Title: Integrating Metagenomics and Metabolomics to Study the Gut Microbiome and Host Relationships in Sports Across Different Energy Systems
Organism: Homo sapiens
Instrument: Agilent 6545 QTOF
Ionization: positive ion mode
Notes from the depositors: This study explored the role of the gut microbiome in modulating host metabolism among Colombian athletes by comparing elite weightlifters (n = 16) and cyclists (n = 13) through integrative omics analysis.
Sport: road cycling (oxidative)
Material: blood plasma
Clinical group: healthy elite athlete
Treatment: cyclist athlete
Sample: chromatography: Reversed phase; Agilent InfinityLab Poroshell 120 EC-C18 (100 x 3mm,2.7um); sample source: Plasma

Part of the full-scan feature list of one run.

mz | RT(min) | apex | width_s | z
424.343 | 11.28 | 2.2e5 | 4 | 1
448.343 | 11.28 | 2.5e4 | 5 | 1
570.356 | 11.28 | 9.0e3 | 5 | 1
313.274 | 11.31 | 1.2e4 | 8 | 1
454.293 | 11.31 | 1.2e4 | 4 | 1
508.341 | 11.33 | 4.2e4 | 5 | 1
298.348 | 11.34 | 1.7e5 | 6 | 1
520.341 | 11.36 | 1.1e5 | 5 | -
104.107 | 11.38 | 2.4e4 | 5 | -
595.259 | 11.38 | 1.3e4 | 6 | -
497.345 | 11.39 | 8.2e5 | 5 | 1
184.074 | 11.39 | 4.1e5 | 5 | 1
991.675 | 11.39 | 3.4e5 | 3 | 1
518.323 | 11.39 | 1.2e5 | 6 | 1
1013.655 | 11.39 | 5.4e4 | 4 | 1
125.000 | 11.39 | 3.7e4 | 5 | -
534.297 | 11.39 | 3.2e4 | 6 | 1
1003.158 | 11.39 | 2.4e4 | 4 | 2
478.330 | 11.39 | 1.9e4 | 5 | 1
1044.585 | 11.39 | 1.6e4 | 4 | 1
98.984 | 11.39 | 1.4e4 | 6 | -
1018.633 | 11.39 | 1.3e4 | 3 | -
755.987 | 11.39 | 1.1e4 | 4 | 2
1080.563 | 11.39 | 1.0e4 | 4 | 1
596.263 | 11.39 | 1.0e4 | 5 | 1
496.343 | 11.41 | 1.3e6 | 6 | -
546.356 | 11.44 | 8.3e4 | 5 | 1
118.086 | 11.46 | 1.0e4 | 29 | -
570.356 | 11.49 | 6.2e4 | 5 | 1
431.316 | 11.49 | 3.1e4 | 4 | 1
332.332 | 11.54 | 1.2e4 | 6 | -
454.294 | 11.59 | 8.7e4 | 4 | 1
235.170 | 11.59 | 1.7e4 | 4 | 1
504.309 | 11.61 | 1.5e4 | 4 | 1
497.348 | 11.66 | 1.5e6 | 6 | 1
496.436 | 11.66 | 6.0e5 | 4 | -
496.457 | 11.66 | 4.3e5 | 5 | -
496.482 | 11.66 | 3.3e5 | 4 | -
184.074 | 11.66 | 1.8e5 | 6 | 1
523.300 | 11.66 | 1.8e4 | 6 | 2
313.274 | 11.66 | 1.6e4 | 9 | -
524.301 | 11.66 | 1.3e4 | 6 | 2
522.798 | 11.66 | 1.3e4 | 6 | -
515.314 | 11.66 | 9.6e3 | 6 | 2
991.681 | 11.67 | 1.5e6 | 6 | 1
546.357 | 11.67 | 2.4e5 | 5 | 1
1041.690 | 11.67 | 1.3e5 | 4 | 1
104.107 | 11.67 | 1.0e5 | 7 | 1
478.330 | 11.67 | 4.0e4 | 6 | 1
1018.130 | 11.67 | 2.9e4 | 6 | 2
770.965 | 11.67 | 2.0e4 | 6 | 2
125.000 | 11.67 | 1.7e4 | 6 | -
258.110 | 11.67 | 1.5e4 | 5 | -
755.988 | 11.67 | 1.1e4 | 7 | 2
770.465 | 11.67 | 1.1e4 | 6 | -
1013.656 | 11.69 | 6.9e4 | 7 | 1
498.391 | 11.69 | 3.5e4 | 7 | -
1002.657 | 11.69 | 1.9e4 | 7 | 2
1029.630 | 11.69 | 1.2e4 | 6 | 1
1015.639 | 11.71 | 3.5e4 | 7 | 1
534.296 | 11.71 | 3.5e4 | 9 | 1
1044.585 | 11.71 | 2.0e4 | 7 | 1
402.357 | 11.71 | 1.3e4 | 8 | 1
450.358 | 11.71 | 1.1e4 | 4 | 1
595.259 | 11.71 | 1.1e4 | 10 | -
518.323 | 11.72 | 1.4e5 | 9 | 1
480.309 | 11.72 | 1.1e4 | 4 | 1
400.343 | 11.75 | 1.9e5 | 4 | 1
522.357 | 11.80 | 7.2e5 | 5 | 1
544.339 | 11.80 | 5.9e4 | 5 | 1
560.312 | 11.80 | 1.4e4 | 5 | 1
528.309 | 11.80 | 9.8e3 | 5 | 1
332.332 | 11.82 | 9.0e4 | 6 | 1
570.356 | 11.85 | 3.7e4 | 5 | 1
284.332 | 11.89 | 3.6e4 | 7 | 1
540.367 | 11.94 | 1.6e4 | 5 | 1
372.348 | 11.94 | 1.1e4 | 5 | 1
480.309 | 11.97 | 9.8e4 | 5 | 1
510.356 | 11.97 | 1.3e4 | 5 | 1
428.374 | 11.97 | 1.2e4 | 4 | 1
339.290 | 11.99 | 1.1e4 | 6 | 1
804.553 | 12.00 | 9.1e3 | 6 | -
426.359 | 12.02 | 2.1e5 | 5 | 1
546.356 | 12.02 | 4.0e4 | 4 | 1
438.299 | 12.02 | 2.1e4 | 5 | 1
482.362 | 12.04 | 2.3e5 | 5 | 1
522.363 | 12.05 | 1.5e6 | 5 | -
523.361 | 12.05 | 1.1e6 | 5 | 1
1043.707 | 12.05 | 6.6e5 | 4 | 1
1065.687 | 12.05 | 6.8e4 | 4 | 1
104.107 | 12.05 | 6.4e4 | 7 | 1
184.074 | 12.05 | 5.9e4 | 5 | 1
1003.710 | 12.05 | 4.1e4 | 4 | 1
504.345 | 12.05 | 2.2e4 | 6 | 1
1054.688 | 12.05 | 1.8e4 | 4 | 2
1096.617 | 12.05 | 1.5e4 | 6 | 1
1070.162 | 12.05 | 1.4e4 | 4 | 2
621.274 | 12.05 | 1.2e4 | 7 | 1
544.339 | 12.07 | 1.4e5 | 7 | 1
560.312 | 12.07 | 3.4e4 | 7 | 1
1001.694 | 12.07 | 2.2e4 | 4 | 1
480.346 | 12.08 | 2.1e5 | 5 | 1
502.328 | 12.10 | 1.1e4 | 4 | 1
399.251 | 12.18 | 2.1e4 | 5 | 1
548.372 | 12.20 | 9.9e3 | 5 | 1
398.364 | 12.22 | 9.1e3 | 4 | -
233.190 | 12.23 | 1.9e4 | 5 | 1
572.372 | 12.25 | 3.4e4 | 4 | 1
510.356 | 12.27 | 8.3e4 | 5 | 1
452.374 | 12.32 | 1.1e4 | 5 | 1
326.379 | 12.38 | 1.1e5 | 6 | 1
508.377 | 12.41 | 1.1e5 | 4 | 1
510.357 | 12.43 | 2.8e5 | 4 | 1
532.338 | 12.43 | 2.5e4 | 4 | 1
104.107 | 12.43 | 9.5e3 | 6 | 1
548.372 | 12.46 | 6.5e4 | 5 | 1
506.362 | 12.46 | 1.0e4 | 5 | 1
223.064 | 12.55 | 2.2e4 | 4 | -
225.043 | 12.55 | 9.8e3 | 4 | -
281.052 | 12.56 | 9.5e3 | 6 | 1
243.175 | 12.58 | 1.4e4 | 5 | 1
762.558 | 12.60 | 1.6e4 | 7 | 1
129.018 | 12.61 | 2.5e4 | 5 | 1
383.204 | 12.61 | 1.3e4 | 5 | 1
548.372 | 12.61 | 1.1e4 | 5 | -
782.572 | 12.63 | 5.2e5 | 5 | 1
758.571 | 12.63 | 3.1e5 | 5 | 1
149.023 | 12.63 | 2.1e5 | 5 | 1
760.585 | 12.63 | 1.5e5 | 5 | 1
786.602 | 12.63 | 1.4e5 | 5 | 1
808.586 | 12.63 | 6.3e4 | 5 | 1
810.600 | 12.63 | 3.1e4 | 5 | 1
121.028 | 12.63 | 2.8e4 | 5 | 1
794.607 | 12.63 | 2.7e4 | 5 | 1
768.591 | 12.63 | 2.7e4 | 5 | 1
718.532 | 12.63 | 2.1e4 | 6 | 1
703.576 | 12.63 | 1.9e4 | 5 | 1
185.081 | 12.63 | 1.9e4 | 5 | 1
744.591 | 12.63 | 1.7e4 | 5 | 1
732.555 | 12.63 | 1.7e4 | 5 | 1
756.555 | 12.63 | 1.7e4 | 5 | 1
766.576 | 12.63 | 1.6e4 | 5 | 1
806.575 | 12.63 | 1.5e4 | 10 | 1
496.341 | 12.63 | 1.4e4 | 6 | 1
494.361 | 12.63 | 1.4e4 | 4 | 1
742.576 | 12.63 | 1.3e4 | 5 | 1
770.604 | 12.63 | 1.2e4 | 5 | 1
508.377 | 12.63 | 1.2e4 | 4 | -
184.073 | 12.63 | 1.1e4 | 6 | -
787.663 | 12.63 | 9.7e3 | 6 | 1
813.684 | 12.63 | 9.6e3 | 5 | 1
785.649 | 12.63 | 9.1e3 | 5 | -
674.506 | 12.66 | 2.3e4 | 6 | 1
630.480 | 12.70 | 2.5e4 | 6 | 1
118.086 | 12.70 | 1.2e4 | 67 | -
586.454 | 12.73 | 2.7e4 | 6 | 1
542.427 | 12.76 | 2.6e4 | 6 | 1
498.401 | 12.78 | 2.6e4 | 6 | 1
454.375 | 12.81 | 1.9e4 | 5 | 1
482.325 | 12.83 | 1.3e4 | 5 | 1
410.348 | 12.83 | 9.5e3 | 5 | 1
393.322 | 12.83 | 9.4e3 | 6 | 1
430.390 | 12.84 | 6.7e4 | 5 | 1
349.296 | 12.84 | 9.8e3 | 6 | 1
341.306 | 12.84 | 9.7e3 | 5 | 1
854.584 | 12.86 | 9.5e3 | 8 | 1
428.374 | 12.89 | 8.5e4 | 5 | 1
810.558 | 12.91 | 2.1e4 | 8 | 1
524.374 | 12.93 | 1.3e6 | 5 | 1
184.074 | 12.93 | 1.5e5 | 4 | 1
546.354 | 12.93 | 1.2e5 | 5 | 1
1047.737 | 12.93 | 4.2e4 | 4 | 1
562.328 | 12.93 | 2.8e4 | 4 | 1
125.000 | 12.93 | 1.5e4 | 5 | -
1069.718 | 12.93 | 1.0e4 | 4 | 1
104.107 | 12.93 | 9.2e3 | 4 | -
360.363 | 12.94 | 3.8e4 | 6 | 1
766.532 | 12.94 | 2.9e4 | 7 | 1
722.506 | 12.98 | 3.7e4 | 7 | 1
678.480 | 13.03 | 4.0e4 | 8 | 1
634.453 | 13.06 | 4.3e4 | 8 | 1
454.389 | 13.06 | 9.8e3 | 5 | 1
590.427 | 13.09 | 3.9e4 | 7 | 1
400.380 | 13.09 | 1.6e4 | 6 | 1
482.325 | 13.12 | 1.4e5 | 4 | 1
341.306 | 13.12 | 1.7e4 | 5 | 1
504.307 | 13.12 | 1.0e4 | 4 | 1
619.492 | 13.12 | 1.0e4 | 14 | 1
547.403 | 13.14 | 1.1e4 | 15 | 1
338.342 | 13.14 | 1.1e4 | 50 | 1
804.553 | 13.16 | 2.2e4 | 24 | -
502.375 | 13.17 | 2.1e4 | 7 | 1
780.553 | 13.17 | 1.7e4 | 38 | 1
546.399 | 13.19 | 3.5e4 | 15 | -
458.348 | 13.19 | 1.0e4 | 7 | 1
563.330 | 13.21 | 1.4e4 | 8 | -
525.378 | 13.22 | 1.4e6 | 7 | 1
1047.740 | 13.22 | 1.3e6 | 4 | 1
524.492 | 13.22 | 2.9e5 | 5 | -
1069.719 | 13.22 | 8.8e4 | 6 | 1
